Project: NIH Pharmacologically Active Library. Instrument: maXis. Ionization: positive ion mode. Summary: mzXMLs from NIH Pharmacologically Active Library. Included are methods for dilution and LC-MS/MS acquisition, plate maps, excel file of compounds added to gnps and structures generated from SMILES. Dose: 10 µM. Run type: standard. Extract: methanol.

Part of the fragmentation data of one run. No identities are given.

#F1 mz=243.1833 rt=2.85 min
top at m/z 102.0906; 123.1156.
mid at m/z 81.9952; 92.1179; 95.0872; 100.9130; 101.0274; 102.1280; 103.0959; 107.0809; 121.1047; 124.1191; 128.1034; 129.1063; 132.9246; 152.9316; 184.1757; 202.1037; 204.9546; 221.9927.
low at m/z 67.9623; 141.1155.

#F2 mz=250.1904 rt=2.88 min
top at m/z 116.1050.
high at m/z 142.1220; 145.0496.
mid at m/z 99.0462; 101.0230; 114.0876; 117.1114; 123.1127; 136.0753; 166.0987; 168.9194; 171.0994; 178.0656; 202.1071; 203.1036; 208.9228; 216.9357; 234.9397.
low at m/z 117.9918; 134.9746; 202.8909.

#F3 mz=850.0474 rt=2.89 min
top at m/z 808.0117.
high at m/z 78.0392; 155.0011; 281.9300; 426.7851; 534.3450; 605.6660; 614.7570; 652.6979; 674.7362; 675.9673; 676.9923; 808.0730; 808.9740; 809.0136.
mid at m/z 459.0680; 532.7635; 543.9717; 544.9424; 606.6461; 807.9903; 825.0115.

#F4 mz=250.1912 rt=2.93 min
top at m/z 102.0916.
high at m/z 116.1049.
mid at m/z 65.9088; 93.0832; 118.1086; 120.0547; 121.1016; 123.1151; 145.0532; 149.0428; 163.9713; 171.0916; 177.9170; 184.1759; 185.9219; 198.1867; 198.9216.
low at m/z 97.9538; 103.0940; 107.0829; 117.1135; 124.1156.

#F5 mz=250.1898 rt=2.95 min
top at m/z 116.1054.
high at m/z 102.0872; 123.1162.
mid at m/z 108.0944; 116.0561; 117.1113; 120.0559; 128.1040; 133.0024; 136.0705; 138.0396; 142.1243; 144.9908; 153.0200; 171.0915; 193.1197; 198.9270; 201.8630; 202.1062; 212.8653; 234.8023; 234.9487.

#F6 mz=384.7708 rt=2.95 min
top at m/z 102.0886.
high at m/z 185.1112.
mid at m/z 93.0677; 103.8796; 118.0480; 123.1193; 125.9504; 126.0509; 145.0459; 164.9284; 202.1047; 203.1120; 228.1254; 232.9303; 247.9559; 286.1936; 302.2173; 313.2151; 324.2195; 325.2094; 352.2495; 359.1980.

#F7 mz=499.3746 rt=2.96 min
top at m/z 116.1076; 499.3673.
high at m/z 102.0940; 158.9661; 244.9281; 303.2008; 315.8555; 365.1031; 370.9413; 432.7804.
mid at m/z 248.9096.
low at m/z 424.3050.

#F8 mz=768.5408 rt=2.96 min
top at m/z 202.1066; 768.5450.
high at m/z 102.0904; 128.1040; 145.0435; 166.1576; 203.1007; 260.0633; 302.1862; 321.6977; 385.2667; 386.2692; 408.8884; 411.2867; 465.9121; 467.3462; 496.9856; 585.3876; 586.3801; 587.3782.
mid at m/z 145.8501; 302.2104.

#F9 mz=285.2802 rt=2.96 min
top at m/z 145.0483.
high at m/z 102.0940; 152.9880; 168.9253; 171.0967; 183.1181; 202.1147.
mid at m/z 99.0422; 109.1025; 140.8955.

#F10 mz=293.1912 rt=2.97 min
top at m/z 202.1083.
high at m/z 102.0895; 145.0504.
mid at m/z 44.9332; 67.0236; 70.0038; 87.9554; 95.0871; 98.9352; 101.0229; 123.1154; 144.0624; 155.0307; 178.9111; 181.0795; 203.1135; 210.8778; 214.1332; 228.1193; 235.8587; 252.9610; 284.1902.

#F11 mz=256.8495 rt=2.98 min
top at m/z 102.0909.
high at m/z 123.1144; 145.0488; 202.1047.
mid at m/z 60.8859; 95.0832; 99.0362; 115.0974; 119.9413; 121.1058; 124.1231; 128.1060; 149.1351; 154.0657; 170.0465; 184.0188; 184.9135; 185.9028; 200.0036; 213.0337; 238.8700; 240.1730.

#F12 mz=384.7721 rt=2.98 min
top at m/z 102.0890; 202.1069.
high at m/z 55.9041; 93.0869; 116.8573; 123.1162; 205.0740; 228.1133; 282.1104; 284.1754; 324.2122; 326.9957.
mid at m/z 104.1069; 162.0728; 255.1691; 279.9582; 295.1929; 314.2868; 321.2409.
low at m/z 229.1878; 264.0974.

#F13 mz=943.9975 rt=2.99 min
top at m/z 943.9888.
high at m/z 395.9957; 432.4326; 433.9819; 456.7932; 510.5571; 572.5335; 578.7559; 588.7729; 651.0712; 655.0488; 657.9761; 872.0330.
mid at m/z 114.0577; 154.0904; 395.4651; 744.5337; 777.3874.

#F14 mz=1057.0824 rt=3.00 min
top at m/z 943.9910.
high at m/z 136.0700; 945.0058; 946.0023; 995.9582.
mid at m/z 137.0731; 211.0888; 284.0526; 373.1333; 397.2404; 463.7835; 507.0507; 532.8366; 554.5321; 660.6337; 804.6089; 808.7357; 863.9465; 899.9304; 944.9452; 1013.0410; 1037.9817.

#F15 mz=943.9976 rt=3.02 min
top at m/z 225.1081; 350.0825; 431.4068; 703.7987.
high at m/z 107.9682; 179.8175; 329.9899; 373.2026; 433.8038; 451.4702; 484.0040; 596.2001; 597.7515; 625.7065; 629.6659; 632.8314; 668.0726; 686.6849; 764.8797; 771.6931; 800.7182; 859.8505.

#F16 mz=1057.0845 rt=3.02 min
top at m/z 136.0707; 943.9916.
high at m/z 944.9807.
mid at m/z 137.0778; 554.7947; 609.3599; 622.0475; 625.6816; 643.7332; 809.6871; 827.8263; 901.2089; 901.2507; 918.7106; 929.4867; 945.8695; 945.9980; 949.6011; 994.9160; 1052.7445; 1053.6941; 1053.7781.

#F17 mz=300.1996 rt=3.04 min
top at m/z 145.0488; 202.1078.
high at m/z 123.1151; 159.0632; 216.1180.
mid at m/z 72.0199; 79.1031; 93.0505; 99.0482; 115.0698; 116.1079; 119.0362; 140.1437; 143.0912; 156.1008; 180.0739; 184.0931; 197.7638; 203.1039; 212.1168; 246.1442; 284.1837.

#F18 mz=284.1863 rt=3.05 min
top at m/z 202.1047.
high at m/z 101.0183; 123.1131; 143.0903; 145.0512; 203.1128.
mid at m/z 45.0026; 99.0449; 102.0901; 108.0862; 108.1007; 111.8767; 116.1055; 126.0555; 128.1063; 129.0632; 144.9693; 146.0497; 156.0486; 162.1059; 172.0902; 245.1421.

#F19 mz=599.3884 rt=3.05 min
top at m/z 184.1698; 202.1012; 216.1216; 298.1907.
high at m/z 99.0442; 110.0944; 116.1075; 140.9688; 158.1441; 167.1572; 185.1628; 213.0077; 245.1495; 284.1837; 298.2145; 367.2666; 385.0342; 399.2903; 421.0316; 470.8229; 536.9154; 599.3854.

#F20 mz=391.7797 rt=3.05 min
top at m/z 51.0312; 116.1062.
high at m/z 82.1177; 102.0880; 103.0940; 108.1255; 123.1160; 123.1450; 128.1063; 128.9615; 129.1085; 144.9813; 145.0410; 167.0311; 184.0648; 195.0886; 202.1035; 239.0671; 245.0716; 258.8868; 269.1317; 324.2160.

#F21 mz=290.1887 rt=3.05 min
top at m/z 202.1022.
high at m/z 71.0637; 71.9709; 101.0219; 102.0868; 113.1160; 115.0634; 123.1141; 128.1040; 138.9696; 143.0951; 160.0521; 162.0349; 165.0205; 176.1083; 184.1674; 189.0779; 198.1251; 261.0916; 284.1803.
mid at m/z 95.0774; 222.9603.

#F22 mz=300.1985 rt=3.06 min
top at m/z 99.0428; 123.1148; 202.1060.
high at m/z 102.0885; 116.1053; 143.0931; 145.0498; 156.0994; 159.0605; 216.1180.
mid at m/z 115.0406; 123.0126; 123.0788; 127.0362; 140.1422; 146.0690; 148.9457; 171.1203; 172.9634; 179.9057; 227.1286; 245.1462.

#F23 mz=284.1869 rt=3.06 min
top at m/z 202.1056.
high at m/z 123.1153; 145.0482.
mid at m/z 93.0505; 102.0237; 102.0901; 143.0910; 168.0359; 228.1348; 229.8785; 284.1905.
low at m/z 95.0833; 98.0622; 100.0491; 128.1044; 141.0610; 146.0546; 147.0468; 156.1033; 162.0552; 164.9029; 198.1279.

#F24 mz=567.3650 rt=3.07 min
top at m/z 202.1030; 485.2841; 567.3665.
high at m/z 145.0453; 181.8599; 487.3000.
mid at m/z 123.1173; 192.0785; 203.1082; 216.1244; 220.1311; 228.1223; 327.2299; 328.2208; 357.8679; 368.8285; 376.2698; 438.9056; 449.3331; 456.8106; 486.3069; 493.3674.

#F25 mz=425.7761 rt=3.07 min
top at m/z 184.1337; 202.1093; 285.1814.
high at m/z 145.0493; 245.1478; 284.6853; 297.6914.
mid at m/z 99.0462; 101.0228; 123.1164; 124.1220; 151.1154; 156.0958; 158.9210; 162.0703; 169.0980; 203.0583; 203.1036; 265.7921; 284.1906; 287.1880; 342.2505.

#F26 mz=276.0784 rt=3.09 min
top at m/z 91.0513; 162.0524; 163.0604; 165.0655; 185.0204; 212.0806; 224.0879; 225.0897; 241.0418; 247.0534.
high at m/z 99.0436; 145.0472; 149.0477; 155.0881; 166.0731; 167.0823; 177.0644; 181.0625; 195.0754; 211.0702; 213.0397; 229.0423.

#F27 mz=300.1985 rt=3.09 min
top at m/z 102.0914; 123.1152; 145.0482; 202.1064.
high at m/z 216.1240.
mid at m/z 95.0852; 99.0413; 104.0969; 116.1034; 124.0323; 128.1073; 139.0705; 143.1418; 144.0720; 153.0349; 154.0164; 155.0790; 194.0836; 217.1250; 242.1421; 267.9934; 298.2033.

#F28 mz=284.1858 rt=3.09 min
top at m/z 145.0485.
high at m/z 123.1168; 143.0927; 202.1048.
mid at m/z 102.0891; 123.9836; 124.1122; 128.1097; 131.8710; 145.0173; 146.0464; 156.1016; 167.0826; 179.0871; 184.0964; 184.1242; 203.1040; 208.9401; 227.1379; 234.9428; 234.9672; 245.1486.

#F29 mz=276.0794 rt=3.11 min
top at m/z 165.0677; 178.0760.
high at m/z 163.0623; 166.0751; 205.0662; 223.0716; 224.0824.
mid at m/z 91.0518; 106.0619; 117.0573; 134.0583; 146.0593; 149.0458; 162.0531; 167.0814; 179.0789; 185.0190; 194.0699; 195.0802; 206.0702; 213.0446; 247.0513.

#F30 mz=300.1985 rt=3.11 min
top at m/z 102.0899; 202.1075.
high at m/z 123.1159; 128.1037; 145.0490; 159.0664; 216.1236.
mid at m/z 44.9572; 46.0407; 50.9005; 90.9676; 95.0833; 97.1027; 99.0453; 101.0227; 103.0881; 104.0908; 115.0397; 116.1098; 146.0628; 194.1364; 215.8174.

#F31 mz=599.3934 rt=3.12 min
top at m/z 216.1205; 298.1971.
high at m/z 102.0921; 123.1208; 128.1064; 145.0509; 159.0627; 162.0705; 184.1669; 202.1080; 267.2382; 302.1866; 327.2198; 335.4105; 385.2700; 386.2696; 389.7394; 410.8473; 411.8929; 417.2423; 418.8742; 585.4028.

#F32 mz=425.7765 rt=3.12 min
top at m/z 202.1043.
high at m/z 184.1353; 245.1476; 285.1818.
mid at m/z 143.0935; 145.0518; 156.0959; 166.1655; 198.9441; 203.0527; 203.1094; 204.1063; 217.9396; 227.1437; 246.1448; 256.0987; 284.1729; 287.9036; 325.2313; 327.2355; 332.8528; 341.2462.

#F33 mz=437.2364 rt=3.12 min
top at m/z 437.2386.
high at m/z 129.0746; 276.0790.
mid at m/z 198.0216; 224.9741; 306.8721; 417.8198.

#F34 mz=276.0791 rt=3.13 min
top at m/z 165.0666.
high at m/z 102.0874; 145.0475; 162.0512; 167.0844; 194.0697; 202.1039; 223.0777; 224.0786.
mid at m/z 117.0570; 127.0340; 132.0447; 133.0530; 147.0401; 187.0250; 193.0618; 195.0786; 221.9154; 225.0832; 233.0338; 241.0415; 247.0508.

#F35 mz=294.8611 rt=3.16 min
top at m/z 102.0902; 123.1157; 202.1045.
high at m/z 145.0480; 159.0636; 216.1202; 245.1516.
mid at m/z 98.9867; 99.0450; 103.0920; 124.1192; 126.0644; 127.9846; 128.1063; 147.0497; 165.1151; 176.0845; 184.0891; 227.1389; 244.9376; 271.1731; 284.1734.

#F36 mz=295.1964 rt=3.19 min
top at m/z 102.0881; 202.1031.
high at m/z 123.1161; 216.1210.
mid at m/z 99.0455; 109.1047; 115.0378; 118.9429; 126.0555; 128.1052; 143.0919; 149.1328; 158.0741; 159.0792; 168.9273; 173.0237; 178.0392; 185.1737; 198.9831; 203.1020; 219.0752; 225.0844.

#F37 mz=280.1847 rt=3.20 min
top at m/z 145.0480; 202.1070.
high at m/z 93.0697; 115.0314; 123.1182; 140.1453; 143.0888; 146.1099; 149.0205; 159.0741; 203.1292; 209.1128; 212.1633; 214.0665; 231.7716; 258.1700; 277.0852.
mid at m/z 147.0497; 162.9458; 167.9173; 175.1113; 246.1478.

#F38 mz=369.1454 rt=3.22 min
top at m/z 298.0706.
high at m/z 102.0888; 109.0298; 112.1082; 113.1287; 143.0299; 158.9776; 159.9867; 160.9716; 166.0833; 170.9901; 171.0201; 200.0235; 202.1047; 223.0763; 227.9362; 239.1226; 290.0901; 299.0908; 300.0697; 324.2269.
mid at m/z 239.0826.

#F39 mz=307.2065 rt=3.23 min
top at m/z 116.1051; 202.1080.
high at m/z 123.1156; 145.0481; 216.1223.
mid at m/z 59.9021; 93.9281; 95.0825; 99.0456; 102.0886; 109.9295; 115.0379; 117.1079; 119.1123; 128.1063; 143.0847; 158.9737; 159.0623; 174.9244; 200.1840; 203.1024; 237.2273.

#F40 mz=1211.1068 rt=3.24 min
top at m/z 290.0930.
high at m/z 292.0901.
mid at m/z 291.0954.
low at m/z 171.0188; 273.0640; 293.0895.

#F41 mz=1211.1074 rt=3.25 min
top at m/z 290.0924.
high at m/z 292.0887.
mid at m/z 291.0968.
low at m/z 171.0185; 293.0938.

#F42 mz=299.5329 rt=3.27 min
top at m/z 202.1036.
high at m/z 145.0486.
mid at m/z 47.9674; 98.9293; 99.0406; 99.9674; 101.0203; 102.0933; 111.9041; 115.0408; 116.1070; 120.0547; 121.0994; 123.1156; 139.1150; 143.0917; 151.0860; 159.0614; 176.0924; 188.9848; 196.0043; 210.1270.

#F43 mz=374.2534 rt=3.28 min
top at m/z 116.1060; 159.0644.
high at m/z 112.1121; 142.1244; 145.0518; 160.0748; 162.9723; 204.1147; 216.1302; 222.0043; 230.0354; 241.0654; 248.0563; 252.9295; 290.0844; 290.8984; 370.8724.
mid at m/z 123.1119; 228.1225; 244.0879; 273.0972; 300.0691.

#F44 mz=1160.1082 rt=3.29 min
top at m/z 239.0887.
mid at m/z 44.9412; 189.9740; 239.0608; 240.1022; 241.0620; 431.1838; 450.8742; 499.2959; 559.7803; 683.8924; 753.2437; 901.7172; 955.7942.
low at m/z 107.9641; 181.0474; 204.1147; 414.9561; 762.6302; 922.0321; 944.0771; 950.9391.

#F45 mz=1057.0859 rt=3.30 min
top at m/z 136.0776; 943.9921.
high at m/z 136.0474; 225.0396; 273.1696; 393.9193; 494.2652; 500.1413; 502.7442; 571.8531; 640.7171; 757.0888; 767.0284; 788.8173; 873.6977; 920.9265; 944.1139; 945.0052; 992.6262; 1054.8062.
mid at m/z 241.0654; 808.3967.

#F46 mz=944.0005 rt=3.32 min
top at m/z 943.9908.
high at m/z 208.1267; 226.9516; 246.8978; 260.7926; 334.8711; 355.0195; 402.9019; 442.4990; 481.7693; 498.8247; 521.5265; 542.2186; 566.9850; 597.3724; 614.7374; 649.7419; 689.3636; 732.6395; 759.3141; 770.5993; 832.0815.

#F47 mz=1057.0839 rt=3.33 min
top at m/z 943.9990.
high at m/z 136.0713; 491.5256; 945.0022.
mid at m/z 107.9621; 133.9776; 134.9955; 351.8278; 463.4968; 527.1826; 543.4011; 562.7653; 594.7726; 636.2211; 672.6544; 729.9913; 798.1582; 825.3318; 826.6132; 827.8727; 828.9439; 1027.9840.

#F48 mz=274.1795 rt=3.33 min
top at m/z 184.1129; 185.1161.
high at m/z 121.0600; 132.0813; 136.9753; 141.0657; 158.0966; 167.8296; 172.9425; 187.1262; 198.9244; 199.1294; 201.1172; 222.1260; 232.1201; 274.1794.
mid at m/z 115.0378; 186.1209; 187.2242; 198.1279; 200.1136; 216.9328.

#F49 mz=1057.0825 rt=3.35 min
top at m/z 944.0021.
high at m/z 135.0002; 136.0737.
mid at m/z 74.9426; 133.9846; 136.0081; 251.9242; 539.7377; 580.8945; 645.7760; 682.7278; 845.2937; 871.6408; 894.7092; 897.9926; 908.5988; 936.5528; 941.5536; 943.2741; 944.5737; 945.0027; 1019.9217.

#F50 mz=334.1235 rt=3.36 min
top at m/z 102.1002; 145.0493.
high at m/z 77.0071; 99.0452; 101.9474; 102.0841; 123.1145; 141.9182; 153.8857; 159.0637; 180.0848; 202.1090; 203.1144; 224.0883; 239.9453; 252.0253; 257.0361; 284.1840; 305.1070.
mid at m/z 156.0960; 174.0516; 216.1246.

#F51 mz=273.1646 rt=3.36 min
top at m/z 185.1167.
high at m/z 63.0308; 145.9200; 180.9995; 183.1030; 196.1097; 198.1268; 199.1248; 226.1603; 260.2146; 271.1812.
mid at m/z 157.0874; 166.0630; 171.1000; 172.1034; 173.9571; 182.0990; 184.1138; 187.1018; 197.1180; 227.1632; 242.1269.

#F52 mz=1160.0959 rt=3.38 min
top at m/z 239.0872.
mid at m/z 74.0869; 181.0409; 181.1012; 222.0965; 224.2373; 225.0189; 238.0006; 239.1658; 240.0885; 241.0702; 241.1120; 840.5665.
low at m/z 117.0942; 209.1158; 242.0587; 319.9370; 657.6607; 692.6918; 768.9377; 890.9859; 1086.6350.

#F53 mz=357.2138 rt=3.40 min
top at m/z 202.1073; 216.1235.
high at m/z 99.0429; 123.1136; 143.0929.
mid at m/z 95.0872; 102.0238; 115.0384; 115.0655; 116.0348; 124.1233; 126.0622; 140.1453; 145.0477; 156.0952; 159.0639; 176.0899; 182.1633; 184.1000; 209.1186; 250.1423; 324.2162.

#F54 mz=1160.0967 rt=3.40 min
top at m/z 239.0869.
mid at m/z 240.0871; 241.0675; 241.0934.
low at m/z 97.0203; 132.0219; 182.9109; 236.0944; 239.8464; 240.1270; 242.0090; 344.4229; 525.9039; 593.7490; 622.7582; 625.6623; 728.6638; 826.0813; 829.9702; 939.5209; 944.0029; 1115.0305.

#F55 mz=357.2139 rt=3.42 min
top at m/z 143.0940; 216.1205.
high at m/z 115.0392; 123.1129; 145.0433; 159.0663; 185.9029; 202.1077.
mid at m/z 100.0491; 123.1384; 124.1188; 125.1209; 144.0696; 160.0672; 203.1008; 207.7564; 217.1260; 228.1188; 242.1390; 245.0311; 313.2118; 316.1954.

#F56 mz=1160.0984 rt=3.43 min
top at m/z 239.0855.
mid at m/z 62.0563; 132.9750; 174.9638; 224.2252; 240.0892; 241.0703; 726.7360; 744.6918; 827.7203.
low at m/z 183.9973; 238.0219; 242.0895; 347.1134; 577.6987; 756.0323; 767.7563; 880.5948; 897.8962; 984.2037; 998.6808; 1011.5789.

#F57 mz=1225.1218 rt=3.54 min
top at m/z 304.1098.
high at m/z 305.1094.
mid at m/z 100.8850; 126.0153; 177.0102; 185.0312; 195.9097; 196.0434; 252.0978; 290.0792; 303.1352; 305.1694; 306.1050; 306.1552; 306.1955; 307.1067; 307.1560; 308.1110; 363.9406; 802.7590; 935.6143; 1211.4331.

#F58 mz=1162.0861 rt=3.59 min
top at m/z 241.0650.
high at m/z 239.0888.
mid at m/z 123.1164; 141.0611; 182.0748; 193.0370; 193.1227; 238.1388; 242.0657; 243.0693; 329.2387; 377.8934; 600.7049; 608.7172; 689.8137; 804.6730; 845.1141; 858.6498; 861.7612; 878.2994; 943.9921; 996.8394.

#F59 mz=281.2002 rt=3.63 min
top at m/z 208.1055.
high at m/z 95.1124; 117.0683; 118.9234; 152.1105; 168.0746; 170.0882; 186.0685; 193.0795; 196.1159; 221.1126; 226.1577.
mid at m/z 149.0234; 179.0818; 251.9904.

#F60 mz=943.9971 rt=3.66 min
top at m/z 943.9942.
high at m/z 187.9058; 241.0750; 371.1757; 456.2198; 466.7423; 480.4905; 490.2030; 493.9515; 534.9438; 551.9348; 640.7177; 646.0541; 670.6999; 670.7618; 671.1020; 672.7582; 689.1447; 708.8303; 777.7217; 800.6743; 901.9931.

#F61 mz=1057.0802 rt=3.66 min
top at m/z 943.9920.
high at m/z 136.0741.
mid at m/z 107.9643; 162.0351; 621.7704; 648.7180; 690.2999; 716.7534; 718.8544; 756.2683; 817.8018; 857.7286; 859.4374; 876.9197; 918.1148; 943.8336.
low at m/z 658.9987; 737.9185; 810.3567; 851.2877; 932.7921; 944.9774.

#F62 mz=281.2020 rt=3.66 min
top at m/z 212.1030.
mid at m/z 109.0611; 118.0590; 121.0404; 141.0687; 142.0462; 150.1262; 165.9783; 169.9248; 182.0855; 183.0295; 196.0742; 196.1049; 205.1370; 208.1107; 213.1096; 219.0989; 222.1350; 225.0517; 236.1312; 238.1050; 266.1201.

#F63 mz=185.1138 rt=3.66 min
top at m/z 98.9839.
high at m/z 96.9165; 124.9808.
mid at m/z 101.9474; 118.9647; 127.8880; 136.9288; 138.9533; 171.0996.
